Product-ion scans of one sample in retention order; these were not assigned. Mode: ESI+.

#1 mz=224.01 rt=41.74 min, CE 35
(182.98; 100);
(193.10; 5);
(200.77; 7);
(205.97; 4);
(207.10; 61)

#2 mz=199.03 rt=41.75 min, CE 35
(67.03; 9);
(68.92; 18);
(80.95; 16);
(82.99; 12);
(83.98; 14);
(85.01; 15);
(95.15; 13);
(97.14; 31);
(98.92; 25);
(100.15; 9);
(106.86; 15);
(110.46; 13);
(114.00; 14);
(121.18; 9);
(123.17; 19);
(125.09; 13);
(128.04; 32);
(136.07; 9);
(157.89; 100);
(163.09; 31);
(180.33; 35);
(181.16; 38)

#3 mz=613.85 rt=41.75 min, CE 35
(309.18; 36);
(330.45; 23);
(427.10; 36);
(468.90; 98);
(552.89; 52);
(590.88; 44);
(595.29; 100);
(596.09; 68)

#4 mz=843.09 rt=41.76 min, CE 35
(700.71; 24);
(754.75; 34);
(758.61; 11);
(821.37; 100);
(822.27; 42);
(824.85; 53);
(843.44; 52)

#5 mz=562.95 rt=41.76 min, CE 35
(445.86; 34);
(487.46; 100);
(508.83; 59);
(516.71; 66);
(521.96; 47)

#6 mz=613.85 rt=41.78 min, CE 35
(327.65; 87);
(357.54; 61);
(533.45; 54);
(567.62; 100);
(583.00; 48);
(590.41; 95)

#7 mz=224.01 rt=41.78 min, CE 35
(131.04; 4);
(141.06; 9);
(167.89; 7);
(182.95; 100);
(193.50; 4);
(199.05; 5);
(206.78; 40);
(207.57; 23)

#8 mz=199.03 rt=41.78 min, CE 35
(68.89; 30);
(80.94; 19);
(82.91; 52);
(92.92; 12);
(95.10; 27);
(96.23; 22);
(97.06; 64);
(100.20; 15);
(107.00; 25);
(108.01; 12);
(111.09; 8);
(111.97; 34);
(121.04; 24);
(122.06; 9);
(125.98; 13);
(128.23; 18);
(142.20; 16);
(156.97; 7);
(157.92; 100);
(163.15; 20);
(180.04; 35);
(180.98; 63)

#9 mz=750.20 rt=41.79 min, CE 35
(687.90; 38);
(697.97; 10);
(703.53; 26);
(709.11; 16);
(732.42; 100)

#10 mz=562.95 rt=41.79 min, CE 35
(562.43; 100)

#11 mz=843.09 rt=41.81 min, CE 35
(478.43; 38);
(593.03; 38);
(807.50; 75);
(824.54; 100)

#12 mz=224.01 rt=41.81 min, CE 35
(182.92; 100);
(206.52; 4);
(207.17; 47)

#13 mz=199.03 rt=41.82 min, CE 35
(70.95; 18);
(80.75; 8);
(81.74; 12);
(83.00; 56);
(83.92; 15);
(86.02; 10);
(87.00; 14);
(95.87; 29);
(97.10; 42);
(97.98; 24);
(107.00; 31);
(110.92; 35);
(122.26; 8);
(123.94; 11);
(125.01; 19);
(128.07; 10);
(135.13; 27);
(139.16; 18);
(157.90; 100);
(164.19; 13);
(181.08; 37);
(182.15; 24)

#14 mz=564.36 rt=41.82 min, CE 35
(545.93; 8);
(547.34; 100);
(551.44; 9)

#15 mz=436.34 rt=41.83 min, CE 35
(113.97; 10);
(266.99; 6);
(351.74; 5);
(391.06; 100);
(395.12; 15);
(422.11; 13)

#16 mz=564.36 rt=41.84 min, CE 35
(309.17; 5);
(397.16; 4);
(545.81; 6);
(546.77; 15);
(547.40; 100)

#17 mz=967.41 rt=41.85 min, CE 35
(832.85; 28);
(837.06; 100)

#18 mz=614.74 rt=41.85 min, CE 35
(425.01; 19);
(438.29; 67);
(567.90; 100);
(569.95; 51);
(594.50; 15);
(597.08; 27);
(614.50; 12)

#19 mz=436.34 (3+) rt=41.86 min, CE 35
(202.33; 3);
(260.98; 12);
(315.26; 6);
(365.33; 12);
(383.02; 6);
(387.12; 13);
(391.18; 100);
(418.58; 8)

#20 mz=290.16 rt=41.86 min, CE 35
(126.80; 9);
(184.88; 36);
(189.26; 8);
(226.88; 16);
(237.10; 9);
(241.10; 6);
(245.17; 7);
(255.02; 10);
(260.06; 8);
(272.96; 100)

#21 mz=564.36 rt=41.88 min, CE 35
(220.87; 12);
(309.19; 4);
(353.23; 4);
(441.11; 4);
(503.28; 4);
(518.42; 4);
(529.23; 4);
(545.62; 3);
(547.30; 100);
(555.47; 7)

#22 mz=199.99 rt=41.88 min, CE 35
(84.08; 4);
(158.82; 100);
(179.70; 3);
(182.04; 7);
(199.88; 4)

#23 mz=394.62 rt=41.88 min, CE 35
(149.98; 41);
(332.91; 46);
(338.83; 82);
(377.16; 100)

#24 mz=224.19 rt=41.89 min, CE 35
(167.94; 3);
(177.82; 6);
(181.88; 4);
(182.91; 100);
(195.90; 7);
(200.89; 8);
(207.12; 95);
(208.86; 3)

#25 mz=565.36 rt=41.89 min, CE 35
(265.00; 6);
(535.27; 3);
(547.24; 100);
(548.32; 51);
(552.10; 4)

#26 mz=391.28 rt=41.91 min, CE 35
(129.19; 47);
(149.06; 53);
(167.07; 40);
(167.92; 43);
(185.11; 16);
(211.10; 9);
(260.84; 55);
(261.74; 66);
(279.48; 100);
(280.22; 82);
(343.15; 27);
(372.45; 14);
(375.14; 43)

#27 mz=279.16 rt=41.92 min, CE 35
(148.84; 17);
(166.99; 6);
(204.79; 100);
(207.00; 4);
(235.01; 5);
(243.21; 8);
(251.16; 4);
(261.26; 18)

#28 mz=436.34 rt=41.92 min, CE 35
(196.91; 5);
(260.19; 8);
(319.09; 14);
(332.07; 4);
(337.16; 7);
(338.40; 5);
(374.15; 10);
(377.86; 6);
(383.06; 9);
(391.04; 100);
(393.35; 8);
(394.82; 4);
(401.06; 5);
(418.66; 10);
(427.70; 4)

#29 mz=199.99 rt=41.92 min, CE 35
(93.96; 4);
(158.89; 100);
(182.11; 4);
(199.73; 3)

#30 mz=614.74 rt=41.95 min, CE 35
(281.13; 14);
(449.53; 19);
(460.71; 14);
(479.05; 19);
(481.88; 34);
(495.80; 14);
(566.52; 100);
(573.11; 36);
(583.39; 34);
(596.15; 94);
(600.04; 71)

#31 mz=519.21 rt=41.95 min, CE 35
(191.10; 23);
(271.40; 53);
(357.34; 42);
(476.90; 28);
(491.13; 15);
(501.08; 100)

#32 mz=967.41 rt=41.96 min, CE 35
(293.44; 28);
(840.11; 23);
(865.50; 18);
(908.24; 100)

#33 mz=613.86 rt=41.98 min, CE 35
(487.10; 30);
(508.62; 49);
(521.86; 47);
(581.59; 100);
(596.11; 64);
(598.54; 66)

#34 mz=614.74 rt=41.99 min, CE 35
(372.04; 5);
(373.24; 18);
(396.80; 17);
(472.12; 4);
(484.57; 6);
(503.42; 11);
(510.20; 9);
(526.92; 13);
(549.87; 100);
(554.76; 6);
(556.64; 6);
(571.54; 7);
(588.78; 6);
(599.87; 8)

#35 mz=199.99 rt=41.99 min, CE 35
(83.13; 5);
(111.01; 5);
(127.96; 3);
(158.90; 100);
(181.99; 17)

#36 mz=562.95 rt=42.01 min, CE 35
(281.11; 10);
(426.50; 39);
(474.71; 63);
(489.55; 38);
(494.25; 18);
(504.04; 43);
(514.54; 22);
(521.73; 100);
(527.40; 31);
(540.02; 34);
(544.75; 60);
(545.69; 24);
(551.95; 29)

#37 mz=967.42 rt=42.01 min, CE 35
(956.42; 100)

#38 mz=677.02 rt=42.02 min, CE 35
(582.15; 100);
(584.81; 78);
(617.62; 68);
(619.31; 32);
(677.39; 10)

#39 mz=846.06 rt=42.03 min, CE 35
(773.36; 100)

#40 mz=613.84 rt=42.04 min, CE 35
(158.45; 22);
(497.49; 24);
(573.10; 100);
(595.22; 12)

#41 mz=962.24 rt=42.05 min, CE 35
(290.29; 73);
(535.79; 45);
(545.16; 35);
(571.56; 16);
(836.03; 11);
(913.25; 21);
(925.79; 8);
(941.50; 100)

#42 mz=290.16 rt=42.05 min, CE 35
(169.17; 8);
(226.79; 38);
(244.41; 3);
(271.77; 6);
(272.98; 100)

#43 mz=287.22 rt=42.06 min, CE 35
(112.85; 6);
(132.62; 4);
(153.19; 11);
(185.97; 7);
(186.94; 4);
(189.37; 12);
(199.09; 4);
(210.75; 5);
(224.71; 10);
(227.16; 17);
(228.98; 11);
(238.18; 4);
(239.07; 10);
(241.15; 17);
(244.94; 5);
(246.06; 17);
(251.20; 23);
(269.21; 100);
(270.18; 24)

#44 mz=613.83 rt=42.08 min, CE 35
(264.06; 40);
(357.99; 17);
(488.12; 35);
(543.98; 88);
(552.08; 100);
(567.10; 13);
(567.81; 44);
(569.50; 21);
(582.07; 18);
(586.19; 37);
(595.24; 80);
(596.20; 34)

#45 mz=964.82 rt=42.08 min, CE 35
(891.27; 6);
(937.22; 9);
(948.59; 100);
(949.91; 38);
(964.57; 77)

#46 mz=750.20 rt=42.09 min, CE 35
(504.02; 10);
(513.68; 16);
(560.73; 39);
(563.94; 23);
(652.56; 35);
(717.50; 100);
(732.78; 74);
(747.34; 15)

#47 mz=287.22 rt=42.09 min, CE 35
(98.75; 9);
(125.09; 4);
(163.11; 16);
(164.17; 6);
(185.11; 10);
(199.13; 5);
(209.12; 12);
(224.86; 13);
(229.29; 9);
(238.93; 5);
(241.20; 16);
(246.05; 41);
(251.08; 7);
(258.99; 6);
(266.39; 11);
(268.93; 100)

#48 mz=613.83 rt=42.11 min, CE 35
(281.14; 18);
(559.88; 23);
(572.49; 17);
(577.99; 28);
(578.63; 48);
(581.49; 66);
(595.79; 100);
(602.22; 16);
(613.67; 72)

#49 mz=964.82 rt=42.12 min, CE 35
(457.47; 19);
(554.21; 28);
(734.80; 51);
(810.82; 23);
(814.17; 54);
(869.50; 65);
(933.56; 100);
(946.35; 53);
(948.55; 46)

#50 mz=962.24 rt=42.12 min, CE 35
(613.91; 24);
(638.41; 25);
(856.61; 18);
(896.46; 34);
(931.33; 100);
(933.37; 23)

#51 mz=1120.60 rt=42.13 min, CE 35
(643.39; 25);
(779.31; 20);
(925.94; 100)

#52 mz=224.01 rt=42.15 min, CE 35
(117.06; 4);
(181.99; 8);
(183.00; 100);
(193.28; 9);
(200.82; 11);
(206.96; 24);
(215.14; 7)

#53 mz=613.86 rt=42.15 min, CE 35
(403.34; 100);
(545.86; 24);
(570.64; 63)

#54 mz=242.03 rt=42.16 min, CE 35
(128.05; 25);
(195.95; 14);
(200.83; 100);
(223.91; 39)

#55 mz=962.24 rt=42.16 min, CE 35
(561.99; 12);
(740.22; 20);
(781.36; 95);
(900.09; 14);
(941.52; 52);
(942.84; 23);
(943.82; 68);
(946.38; 100)

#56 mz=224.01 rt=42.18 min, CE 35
(160.39; 3);
(169.31; 3);
(177.96; 4);
(182.89; 100);
(203.62; 11);
(206.12; 11);
(207.21; 41)

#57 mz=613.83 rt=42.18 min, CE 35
(264.25; 47);
(375.18; 31);
(383.49; 31);
(451.92; 58);
(512.96; 31);
(520.86; 31);
(567.02; 49);
(571.48; 18);
(577.50; 59);
(578.48; 100);
(586.76; 14);
(595.49; 59);
(596.84; 50)

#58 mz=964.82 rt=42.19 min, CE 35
(328.46; 26);
(342.21; 36);
(362.38; 26);
(758.37; 63);
(926.09; 34);
(928.65; 84);
(964.53; 100)

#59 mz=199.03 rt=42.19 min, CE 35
(69.07; 22);
(80.94; 7);
(83.04; 28);
(85.90; 6);
(93.12; 7);
(96.98; 58);
(99.75; 15);
(106.99; 15);
(108.03; 22);
(110.96; 22);
(121.11; 18);
(124.30; 5);
(125.09; 6);
(128.30; 7);
(135.02; 14);
(136.18; 5);
(139.12; 8);
(157.93; 100);
(163.23; 6);
(178.02; 9);
(180.13; 12);
(181.07; 72)

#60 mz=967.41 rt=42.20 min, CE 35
(896.10; 21);
(920.74; 100);
(931.38; 62);
(948.60; 65);
(967.28; 73)

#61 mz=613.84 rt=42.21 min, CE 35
(342.98; 25);
(518.10; 100);
(548.44; 79);
(558.75; 52);
(567.99; 49);
(578.03; 94);
(585.92; 22);
(594.96; 70)

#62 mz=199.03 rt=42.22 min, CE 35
(68.88; 6);
(78.71; 11);
(80.98; 4);
(83.22; 6);
(95.00; 17);
(96.97; 33);
(106.99; 6);
(109.95; 7);
(111.07; 14);
(113.91; 18);
(115.84; 5);
(121.11; 22);
(135.16; 8);
(139.00; 8);
(140.44; 8);
(144.10; 5);
(157.97; 100);
(177.86; 8);
(178.84; 14);
(180.21; 18);
(180.98; 27);
(190.28; 11)

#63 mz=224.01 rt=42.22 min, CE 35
(148.24; 4);
(181.89; 6);
(182.95; 100);
(200.74; 8);
(203.64; 7);
(205.88; 4);
(207.20; 53)

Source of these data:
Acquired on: LTQ-FT (Thermo Fisher Scientific)
Run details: blank injection
Data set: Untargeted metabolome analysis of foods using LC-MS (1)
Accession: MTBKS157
